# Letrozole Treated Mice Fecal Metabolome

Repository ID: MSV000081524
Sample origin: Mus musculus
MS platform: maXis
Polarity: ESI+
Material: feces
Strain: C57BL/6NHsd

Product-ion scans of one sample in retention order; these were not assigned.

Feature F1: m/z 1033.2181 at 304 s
big peaks (over 30%): 373.2705; 817.5765; 839.5591; 829.0720; 355.2601; 431.2783; 374.2751; 391.2791; 624.4238 | mid-size peaks (5 to 30%): 840.5657; 828.5605; 818.5880; 624.9233; 829.5646; 625.4296; 409.2907; 819.5754; 432.2758

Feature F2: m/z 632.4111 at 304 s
big peaks (over 30%): 632.4122; 355.2602 | mid-size peaks (5 to 30%): 373.2726; 431.2740; 337.1029; 356.2688 | small peaks (up to 5%): 615.4019; 374.2702; 447.2344; 614.9014; 605.3943; 611.3100; 343.2632; 415.2583; 508.2853; 463.2224; 161.1351; 630.3428

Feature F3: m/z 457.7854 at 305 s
big peaks (over 30%): 447.2408; 355.2623; 429.2320; 159.1142 | mid-size peaks (5 to 30%): 446.2787; 457.7851; 448.2379; 410.2612; 446.7742; 107.0787; 121.1007; 107.0447; 175.1459; 133.0965; 299.1915; 163.1064; 419.7606; 189.0904

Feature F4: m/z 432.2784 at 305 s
big peaks (over 30%): 432.2780; 147.1105; 93.0668; 213.1569; 173.1291 | mid-size peaks (5 to 30%): 115.0533; 396.3942; 356.2699; 138.0878; 150.1342; 187.0590; 239.1812; 177.0136; 358.1909; 175.1262; 225.0371; 123.1093; 211.1423

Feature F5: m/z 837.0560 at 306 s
big peaks (over 30%): 431.2743 | mid-size peaks (5 to 30%): 432.2811; 426.3193; 373.2696; 391.2863; 449.2820; 632.4135; 355.2574; 374.2768; 632.9083; 429.1875 | small peaks (up to 5%): 427.3250; 641.4097; 309.2430; 431.2131; 291.2277; 633.9133; 392.2868

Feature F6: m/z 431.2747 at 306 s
big peaks (over 30%): 431.2762 | mid-size peaks (5 to 30%): 159.1168; 395.2416; 413.2643; 135.1123; 207.1372; 232.0932; 249.1695; 105.0647; 187.1441; 255.2226; 206.1028; 289.1448; 355.2495; 343.1789; 402.7743; 124.0799; 255.1143

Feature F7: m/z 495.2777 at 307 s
big peaks (over 30%): 431.2615; 449.2732; 465.2493; 447.2419; 413.2493 | mid-size peaks (5 to 30%): 433.2600; 395.2395; 432.2639; 448.2428; 450.2714; 429.2282; 495.2758; 466.2607; 397.2365; 414.2540; 355.2629; 149.0888; 411.2209

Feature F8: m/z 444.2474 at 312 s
big peaks (over 30%): 138.0878; 251.1747 | mid-size peaks (5 to 30%): 122.0545; 140.1056; 207.1432; 208.1481; 235.1412; 133.0966; 139.0907 | small peaks (up to 5%): 120.0795; 240.1036; 95.0677; 232.1677; 95.0435; 317.1815; 96.0760; 114.0511; 192.1030

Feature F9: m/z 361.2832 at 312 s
big peaks (over 30%): 105.0297; 163.0716 | mid-size peaks (5 to 30%): 164.0753; 324.2917; 106.0379; 253.0898; 218.1141 | small peaks (up to 5%): 325.2909; 151.0648; 145.1091; 91.0642; 199.1073; 204.1455; 144.0792; 95.0396; 133.0141; 359.3839; 142.0723

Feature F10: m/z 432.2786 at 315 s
big peaks (over 30%): 432.2822; 147.1167; 119.0817 | mid-size peaks (5 to 30%): 133.0830; 353.1908; 121.0952; 225.1508; 202.1587; 198.1309; 209.1210; 193.1211; 173.1279; 169.0982; 231.1476; 247.2064; 161.1099; 143.1005; 350.2261

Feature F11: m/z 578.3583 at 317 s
big peaks (over 30%): 505.3336; 578.3545 | mid-size peaks (5 to 30%): 506.3404; 366.1316; 337.1093; 289.1855; 240.0978 | small peaks (up to 5%): 212.1022; 149.0555; 365.1404; 507.3307; 263.1578; 180.1035; 247.1727; 261.1080; 290.1807; 463.2146; 519.1780

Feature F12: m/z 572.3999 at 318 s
big peaks (over 30%): 131.0665 | mid-size peaks (5 to 30%): 365.1367; 355.2614; 103.0704; 132.0683; 337.1013; 570.3278; 189.1088; 173.1156; 454.1855; 344.2051; 335.1842; 149.1062; 143.0777; 261.1298; 390.0453; 325.1358; 112.0518

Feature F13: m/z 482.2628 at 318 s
big peaks (over 30%): 289.1881; 176.1043; 188.1389; 158.0903 | mid-size peaks (5 to 30%): 177.1053; 169.1311; 160.1069; 86.0901; 245.1602; 132.0808; 290.1942; 120.0773; 271.1814; 126.1285; 308.2491; 447.1612; 119.0667; 179.0655

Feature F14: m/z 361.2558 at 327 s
big peaks (over 30%): 105.0295; 163.0718 | mid-size peaks (5 to 30%): 106.0318; 164.0782; 191.1813; 119.0833; 133.0966 | small peaks (up to 5%): 121.0978; 185.1262; 275.1970; 109.0950; 134.1017; 257.1859; 129.0616; 287.1382; 92.0526; 156.0761; 77.0681

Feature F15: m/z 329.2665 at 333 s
big peaks (over 30%): 149.0566; 105.0291 | mid-size peaks (5 to 30%): 208.1015 | small peaks (up to 5%): 268.1207; 121.1010; 130.9964; 109.1109; 295.2039; 187.0738; 156.9880; 278.1990; 150.0154; 161.0070; 256.1242; 153.1641; 217.1007; 217.1524; 107.0801

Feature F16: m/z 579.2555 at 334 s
big peaks (over 30%): 337.1021; 265.1382 | mid-size peaks (5 to 30%): 338.1055; 365.1295; 577.3292; 577.3570 | small peaks (up to 5%): 266.1416; 249.0979; 265.0992; 505.3452; 325.1250; 501.2918; 418.1627; 157.8222; 339.1136; 197.1026; 399.1434; 370.1225

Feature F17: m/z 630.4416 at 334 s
big peaks (over 30%): 131.0670 | mid-size peaks (5 to 30%): 132.0688; 175.1292; 117.0846; 233.1724; 103.0702; 319.1815; 337.1100; 563.3711; 247.1453; 121.0961; 259.1783; 161.1135; 457.3320; 157.1293; 118.0903; 470.2117; 309.1552

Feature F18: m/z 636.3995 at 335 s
big peaks (over 30%): 636.3981; 563.3748 | mid-size peaks (5 to 30%): 337.1046; 564.3788; 365.1377; 321.1647; 338.1108 | small peaks (up to 5%): 423.3189; 463.1470; 490.5582; 311.2183; 477.2990; 322.2031; 565.3798; 375.6954; 345.1382; 449.2833; 281.1670

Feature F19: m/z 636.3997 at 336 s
big peaks (over 30%): 636.3981; 563.3755 | mid-size peaks (5 to 30%): 564.3826; 337.1013 | small peaks (up to 5%): 345.1362; 319.1878; 177.1646; 213.1197; 263.1538; 633.3409; 615.3499; 327.0673; 366.1246; 86.0919; 365.1342; 381.1954; 453.2222; 593.3325

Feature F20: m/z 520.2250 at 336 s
big peaks (over 30%): 168.0981; 228.0461 | mid-size peaks (5 to 30%): 180.1001; 108.0765; 150.0882; 337.1055; 393.1213; 294.1887; 424.4626; 365.0631; 165.1228; 275.1742; 196.1435; 404.6704; 517.3094; 95.0814; 378.0777; 275.1462

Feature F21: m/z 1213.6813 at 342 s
big peaks (over 30%): 617.3289; 618.3334 | mid-size peaks (5 to 30%): 619.3436; 620.3483; 1211.6616; 615.3135 | small peaks (up to 5%): 635.3314; 313.1518; 595.3374; 616.3115

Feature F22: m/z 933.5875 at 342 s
big peaks (over 30%): 617.3286; 619.3455 | mid-size peaks (5 to 30%): 618.3337; 315.1633; 620.3516; 313.1516; 635.3289 | small peaks (up to 5%): 633.2979; 325.1550; 636.3274; 316.1699; 621.3561; 615.3226

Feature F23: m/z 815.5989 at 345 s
big peaks (over 30%): 357.2763; 369.2750; 387.2854; 373.2695; 355.2611 | mid-size peaks (5 to 30%): 391.2840; 358.2787; 388.2897; 327.2685; 374.2770; 370.2823; 337.2527; 356.2640; 375.2847; 135.1128; 309.2550; 392.2878; 293.2454

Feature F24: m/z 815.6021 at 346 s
big peaks (over 30%): 357.2759; 387.2864; 369.2780; 373.2722; 391.2804; 355.2610 | mid-size peaks (5 to 30%): 358.2765; 370.2773; 388.2939; 337.2506; 374.2758; 356.2631; 375.2853; 327.2662; 392.2875; 309.2563; 293.2466; 199.1449

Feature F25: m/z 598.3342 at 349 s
big peaks (over 30%): 162.0527; 180.0981; 208.0583; 190.0441 | mid-size peaks (5 to 30%): 355.2622; 209.0608; 163.0511; 337.0967; 181.1032; 561.2192; 147.1133; 192.0613; 338.1049 | small peaks (up to 5%): 319.2444; 281.1316; 171.0661; 211.0671; 342.2208

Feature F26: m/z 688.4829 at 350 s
big peaks (over 30%): 131.0661 | mid-size peaks (5 to 30%): 357.2710; 132.0703; 117.0854; 369.2524; 247.1463; 189.1079; 297.2517; 149.0571; 365.1294; 370.2584; 449.2574; 131.1199; 252.0229; 353.1936; 542.9339; 103.0727; 521.3366

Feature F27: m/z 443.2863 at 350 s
big peaks (over 30%): 443.2876 | mid-size peaks (5 to 30%): 173.1306; 214.1647; 235.1035; 88.0193; 135.1151; 199.1320; 163.1462; 369.2762; 91.0490; 266.1693; 182.1020; 369.1613; 343.1606; 136.0557; 338.3023; 227.1440; 302.2380

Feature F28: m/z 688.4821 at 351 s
big peaks (over 30%): 131.0675 | mid-size peaks (5 to 30%): 117.0868; 103.0716; 247.1526; 377.2279; 175.1292; 365.1317; 307.1956; 671.4555; 131.0957; 149.0557; 189.1078; 330.2005; 279.2388; 183.1879; 347.1781; 370.2740; 337.2364

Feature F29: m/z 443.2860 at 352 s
big peaks (over 30%): 443.2843 | mid-size peaks (5 to 30%): 175.1458; 370.2801; 294.1566; 292.2239; 388.2890; 107.0854; 300.1671; 358.2773; 149.1293; 131.0955; 255.2034; 209.1336; 325.2069; 371.2109; 195.1235; 197.1915; 235.1018

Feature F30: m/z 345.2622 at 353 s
big peaks (over 30%): 105.0293; 163.0718 | mid-size peaks (5 to 30%): 77.0350; 164.0762; 106.0304; 135.1190; 277.2132; 174.1358; 93.0643; 169.1177; 137.0920; 98.9797; 187.1479; 173.1154; 235.1188 | small peaks (up to 5%): 115.0508; 145.0977; 239.1510

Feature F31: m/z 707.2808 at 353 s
big peaks (over 30%): 365.1335 | mid-size peaks (5 to 30%): 149.0554; 366.1361; 367.2425; 279.2280; 337.1031; 337.2299; 367.1378 | small peaks (up to 5%): 333.1964; 261.2202; 421.9026; 163.0762; 357.2744; 337.1998; 297.2415; 277.2162; 159.1136; 293.1777

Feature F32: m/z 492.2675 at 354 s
big peaks (over 30%): 431.2435; 449.2556; 333.1793; 413.2349; 289.1530 | mid-size peaks (5 to 30%): 474.3030; 467.2577; 397.2601; 174.0897; 333.2362; 123.0438; 433.2885; 395.2240; 447.2383; 379.2555; 149.0542; 412.2010; 137.0545

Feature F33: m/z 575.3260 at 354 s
big peaks (over 30%): 271.1799; 365.1319; 299.1701; 272.1823 | mid-size peaks (5 to 30%): 319.1804; 300.1741; 229.1515; 320.1815; 412.2624; 116.0645; 158.0922; 337.1031; 347.1711; 206.0968; 180.0965; 255.1342; 421.3537; 307.2223

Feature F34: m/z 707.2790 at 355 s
big peaks (over 30%): 365.1333 | mid-size peaks (5 to 30%): 366.1358; 149.0554; 337.1022 | small peaks (up to 5%): 367.2398; 135.1108; 293.2434; 337.1797; 279.2247; 187.1451; 310.2584; 357.2759; 338.1114; 309.2490; 316.2904

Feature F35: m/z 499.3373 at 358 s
big peaks (over 30%): 499.3430 | mid-size peaks (5 to 30%): 465.2431; 453.9501; 497.3234; 337.0981; 393.3212; 241.2036; 400.2042; 450.2450; 496.3492; 95.0792; 196.1221; 225.0857; 323.0890; 231.1709; 153.0446; 433.2363; 119.0429

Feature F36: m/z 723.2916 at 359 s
big peaks (over 30%): 337.1002; 409.1725 | mid-size peaks (5 to 30%): 335.2189; 263.1407; 338.0999; 680.3662; 149.0561; 365.1397; 355.2607 | small peaks (up to 5%): 483.4746; 720.4271; 410.1830; 549.2719; 605.3156; 336.2313; 339.1109; 714.2930; 337.2425

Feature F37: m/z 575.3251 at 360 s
big peaks (over 30%): 271.1800; 299.1729; 272.1803 | mid-size peaks (5 to 30%): 319.1821; 365.1324; 300.1744; 172.1100; 412.2542; 158.0933; 116.0669; 337.0917; 229.1553 | small peaks (up to 5%): 527.3158; 124.1066; 575.3174; 243.1050; 111.0770; 413.2592

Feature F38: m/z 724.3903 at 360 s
big peaks (over 30%): 337.1010 | mid-size peaks (5 to 30%): 149.0554; 681.3722; 338.1102; 413.2613; 442.2329; 682.3601; 369.0136; 303.1271; 414.2539; 174.0454; 98.0515; 303.0605; 237.1835; 604.3216; 643.7543; 210.1390; 721.4605

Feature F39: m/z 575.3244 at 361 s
big peaks (over 30%): 271.1778; 272.1815 | mid-size peaks (5 to 30%): 299.1727; 319.1830; 124.1089; 172.1115; 158.0924; 337.1035; 300.1759; 229.1524; 206.0952; 347.1744; 412.2573; 365.1335 | small peaks (up to 5%): 320.1889; 348.1750; 273.1823; 366.1408

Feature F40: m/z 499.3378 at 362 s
big peaks (over 30%): 499.3394 | mid-size peaks (5 to 30%): 483.3217; 290.1521; 497.2988; 201.1599; 145.0988; 395.4799; 424.4705; 206.1020; 433.2359; 146.1042; 176.0548; 333.2178; 180.0722; 479.3043; 123.1122; 386.4702; 446.2502

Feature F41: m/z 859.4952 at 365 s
big peaks (over 30%): 437.1909; 438.2014 | mid-size peaks (5 to 30%): 445.3036; 439.1888; 437.2608 | small peaks (up to 5%): 448.2346; 411.2524; 859.4913; 447.3065; 469.3179; 529.1772; 363.3026; 544.3295; 770.3694; 445.2279; 245.1110; 621.2940; 413.4749

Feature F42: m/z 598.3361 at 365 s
big peaks (over 30%): 162.0515; 208.0575; 355.2610; 190.0465 | mid-size peaks (5 to 30%): 356.2646; 209.0613; 163.0559; 146.0544; 245.1485 | small peaks (up to 5%): 191.0483; 337.2506; 319.2390; 357.2704; 227.1725; 273.1768

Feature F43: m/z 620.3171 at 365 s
big peaks (over 30%): 230.0403; 620.3195 | mid-size peaks (5 to 30%): 413.2657; 208.0577; 365.1376; 231.0409; 414.2676; 305.2051; 377.2331 | small peaks (up to 5%): 145.0424; 337.0985; 136.0774; 162.0592; 356.2727; 232.0445; 514.0566; 309.1584; 322.0787

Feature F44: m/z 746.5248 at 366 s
big peaks (over 30%): 131.0670 | mid-size peaks (5 to 30%): 437.1913; 415.2170; 189.1076; 103.0699; 281.1390; 355.2558; 247.1490; 746.5267; 119.0798; 305.1976; 149.0803; 743.3963; 175.1265; 259.1847; 456.0959; 411.2485; 335.2167

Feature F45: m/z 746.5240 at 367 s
big peaks (over 30%): 131.0654; 437.1938 | mid-size peaks (5 to 30%): 117.0876; 119.0804; 247.1512; 189.1075; 229.1417; 746.5173; 281.1355; 337.0938; 415.2125; 425.2990; 147.0610; 729.4897; 403.1486; 132.0718; 655.2480; 730.5009

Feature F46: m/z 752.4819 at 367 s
big peaks (over 30%): 437.1907; 752.4839 | mid-size peaks (5 to 30%): 438.1984; 439.1917; 149.0533; 337.1047; 365.1420; 438.2457; 679.4600; 355.2542; 336.1528; 476.6794 | small peaks (up to 5%): 680.4597; 149.1317; 443.2645; 639.3470; 482.1992; 447.2727

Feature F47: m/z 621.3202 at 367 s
big peaks (over 30%): 230.0390; 413.2639; 621.3193 | mid-size peaks (5 to 30%): 231.0416; 337.0980; 414.2675 | small peaks (up to 5%): 283.0194; 432.2780; 365.1337; 431.2736; 162.0504; 305.2086; 618.4374; 133.0891; 193.1140; 248.0533; 232.0418; 247.1744

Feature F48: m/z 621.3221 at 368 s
big peaks (over 30%): 230.0393 | mid-size peaks (5 to 30%): 621.3246; 413.2644; 231.0426; 414.2682; 431.2704; 337.1027 | small peaks (up to 5%): 365.1354; 355.2609; 415.2686; 356.2608; 619.3460; 432.2689

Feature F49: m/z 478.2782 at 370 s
big peaks (over 30%): 306.2778; 158.0923 | mid-size peaks (5 to 30%): 271.1772; 206.0988; 272.1850; 307.2796; 185.1268; 431.2523; 124.1071; 131.0826; 91.0496; 184.0737; 448.6859; 120.0783; 335.2671; 189.1219; 433.7736; 245.1717

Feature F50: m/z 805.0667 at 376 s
big peaks (over 30%): 415.2794; 433.2900; 608.4185 | mid-size peaks (5 to 30%): 608.9191; 357.2765; 416.2835; 410.3253; 609.4207; 358.2810; 375.2882; 434.2919 | small peaks (up to 5%): 411.3286; 609.9194; 785.5873; 376.2936

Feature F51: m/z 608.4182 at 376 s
big peaks (over 30%): 357.2765 | mid-size peaks (5 to 30%): 358.2797; 608.4180; 431.2440; 449.2515; 599.4141; 467.2658; 412.2667; 412.7720 | small peaks (up to 5%): 421.2802; 599.9139; 421.7758; 359.2846; 600.4161; 337.1007; 339.2650; 215.1756; 403.2723

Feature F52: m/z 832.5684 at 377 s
big peaks (over 30%): 440.2742; 299.2554 | mid-size peaks (5 to 30%): 422.2641; 441.2751; 300.2577; 423.2634 | small peaks (up to 5%): 379.2234; 442.2811; 268.2614; 357.2787; 435.7621; 436.2658; 216.0613; 198.0524; 155.0073

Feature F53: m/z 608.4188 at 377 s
big peaks (over 30%): 357.2757 | mid-size peaks (5 to 30%): 358.2802; 608.4158; 449.2541; 599.4065; 431.2448; 412.2691; 403.7710; 337.0962; 421.2804; 243.2067; 359.2806; 403.2676; 394.2639 | small peaks (up to 5%): 467.2677; 599.9094; 275.1984; 422.2822

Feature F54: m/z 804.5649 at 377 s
big peaks (over 30%): 415.2795; 433.2913 | mid-size peaks (5 to 30%): 357.2758; 608.4189; 608.9191; 410.3233; 416.2835; 413.2658; 609.4214; 358.2794; 434.2938 | small peaks (up to 5%): 375.2876; 414.2650; 785.5898; 411.3279; 609.9245

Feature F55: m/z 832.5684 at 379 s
big peaks (over 30%): 440.2740; 299.2549; 441.2818 | mid-size peaks (5 to 30%): 422.2665; 300.2592; 423.2687; 216.0596; 379.2192; 268.2575; 357.2747; 442.2705 | small peaks (up to 5%): 413.2669; 424.2700; 445.2005; 664.8796; 203.1063; 436.6777; 337.1034

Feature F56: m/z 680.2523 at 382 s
big peaks (over 30%): 365.1341; 337.1028 | mid-size peaks (5 to 30%): 366.1364; 338.1065 | small peaks (up to 5%): 320.1276; 367.2439; 313.1502; 367.1346

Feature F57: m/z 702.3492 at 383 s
big peaks (over 30%): 702.3525 | mid-size peaks (5 to 30%): 163.0736; 184.0662 | small peaks (up to 5%): 365.1318; 604.3254; 672.3271; 449.2675; 365.1873; 496.1466; 560.2539; 321.1287; 164.0777; 308.0961; 225.0757; 281.0938; 338.1074; 699.3853; 335.7549

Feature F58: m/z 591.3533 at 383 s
big peaks (over 30%): 335.2094; 363.2051; 188.1395 | mid-size peaks (5 to 30%): 476.2882; 222.1287; 223.1314; 133.0801; 189.1421; 336.2170; 365.1233; 277.1785; 337.1026; 171.1196; 357.2730; 301.2298; 552.3421; 591.3584; 313.2742

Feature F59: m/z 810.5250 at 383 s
big peaks (over 30%): 810.5202 | mid-size peaks (5 to 30%): 337.0992; 808.4310; 496.2944; 162.0569; 570.3129; 211.1292; 465.2095; 357.2832; 373.0439; 718.2361; 177.1044; 195.1005; 132.0721; 732.8951; 161.1259; 566.7897; 553.3056

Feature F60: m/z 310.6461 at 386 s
big peaks (over 30%): 266.0300; 284.0410 | mid-size peaks (5 to 30%): 248.0171; 230.0087; 238.0352; 133.0963; 240.0526; 121.0977; 173.1304; 250.0583; 109.1015; 267.0320; 224.0765; 249.0340; 251.0580; 254.2016; 198.1369; 220.0273

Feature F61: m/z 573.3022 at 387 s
big peaks (over 30%): 313.2725; 315.2388 | mid-size peaks (5 to 30%): 365.1375; 202.1552; 337.1015; 261.1076; 366.1455; 473.2085; 86.0878; 316.2435; 343.2515; 168.1733; 149.1296; 314.2730; 203.1548 | small peaks (up to 5%): 338.1139; 187.1392; 293.1235

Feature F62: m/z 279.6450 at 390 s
big peaks (over 30%): 184.0710; 190.9606; 124.9957 | mid-size peaks (5 to 30%): 104.1031; 216.9755; 112.9864; 130.9974; 136.9277; 149.0098; 240.0996; 228.9779; 210.9654; 234.9864; 180.9539; 162.9426; 105.0670; 147.1170; 118.9162

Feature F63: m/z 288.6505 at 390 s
big peaks (over 30%): 184.0694; 104.1031 | mid-size peaks (5 to 30%): 190.9592; 216.9757; 255.9985; 228.9736; 181.0260; 274.0164; 239.0127; 124.9948; 95.0824; 174.9801; 210.9654; 240.0996; 167.0154; 166.0563; 240.0311; 86.0904

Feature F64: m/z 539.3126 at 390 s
big peaks (over 30%): 483.2469 | mid-size peaks (5 to 30%): 104.1024; 539.3123; 484.2515; 502.3247 | small peaks (up to 5%): 337.2697; 473.2012; 184.0683; 520.3354; 146.9788; 337.0982; 359.2527; 338.2794

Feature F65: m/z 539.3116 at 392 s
big peaks (over 30%): 483.2485 | mid-size peaks (5 to 30%): 104.1033; 504.3559; 146.9805; 539.3108; 484.2583; 166.0861; 86.0942; 337.1005; 537.2900 | small peaks (up to 5%): 135.1128; 337.2666; 473.1928; 537.3379; 483.3180; 175.1313; 191.1426; 365.1311

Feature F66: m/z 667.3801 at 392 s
big peaks (over 30%): 337.1021; 353.2646 | mid-size peaks (5 to 30%): 338.1063; 354.2672; 339.1084; 351.2452 | small peaks (up to 5%): 365.1388; 353.0833; 483.2439

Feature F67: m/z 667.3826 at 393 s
big peaks (over 30%): 337.1033; 353.2629 | mid-size peaks (5 to 30%): 338.1027; 354.2686; 339.1155; 335.2194; 353.0759 | small peaks (up to 5%): 354.0829; 245.0420; 581.6658; 606.8420; 515.3232; 351.1151; 539.1417; 572.2598; 309.1656; 314.1805; 476.0877

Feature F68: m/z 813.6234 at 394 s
big peaks (over 30%): 371.2926; 337.1022 | mid-size peaks (5 to 30%): 372.2957; 161.1311; 338.0992; 482.2718; 434.6894; 353.2280; 759.0403; 235.1694; 116.0707; 327.1395; 483.2425; 642.3594; 135.1177; 221.0766; 498.3249; 222.1563

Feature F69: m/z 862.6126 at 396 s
big peaks (over 30%): 131.0669 | mid-size peaks (5 to 30%): 117.0845; 175.1271; 247.1549; 233.1757; 554.3359; 189.1111; 337.1059; 115.0788; 626.8420; 373.0898; 763.2051; 103.0707; 453.2271; 527.7170; 361.0652; 315.2009; 337.1327

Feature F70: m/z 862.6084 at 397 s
big peaks (over 30%): 131.0652; 862.6064 | mid-size peaks (5 to 30%): 117.0836; 175.1298; 247.1551; 505.2937; 219.1572; 189.1102; 305.1990; 700.3776; 413.0873; 584.7498; 686.3983; 292.8818; 320.2947; 361.2729; 788.2393; 422.3008

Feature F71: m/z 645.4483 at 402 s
big peaks (over 30%): 149.0573 | mid-size peaks (5 to 30%): 337.1069; 150.0563; 602.2795; 389.2796; 282.2707; 317.2047; 315.1232; 333.1429; 333.2059; 316.1202; 155.0831; 107.0802; 474.3148; 306.2020; 351.2065; 294.2422; 275.2026

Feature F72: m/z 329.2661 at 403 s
big peaks (over 30%): 149.0558; 105.0300 | mid-size peaks (5 to 30%): 95.0831; 93.0678; 109.0977; 104.1026; 107.0824; 149.1280; 121.0973; 91.0547; 137.0872; 202.9996; 132.0788; 177.1517; 95.1125; 135.1129 | small peaks (up to 5%): 119.0798; 111.0253

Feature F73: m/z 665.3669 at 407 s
big peaks (over 30%): 351.2484 | mid-size peaks (5 to 30%): 337.1012; 352.2545; 338.1057 | small peaks (up to 5%): 349.2311; 663.4467

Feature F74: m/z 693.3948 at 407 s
big peaks (over 30%): 351.2497; 365.1324 | mid-size peaks (5 to 30%): 352.2518; 366.1353; 337.0984; 376.2213; 381.1122; 353.2610 | small peaks (up to 5%): 693.3926; 351.3696; 149.1269; 155.1539; 93.0687; 243.0921; 363.1528; 193.0831; 205.1282; 617.2929
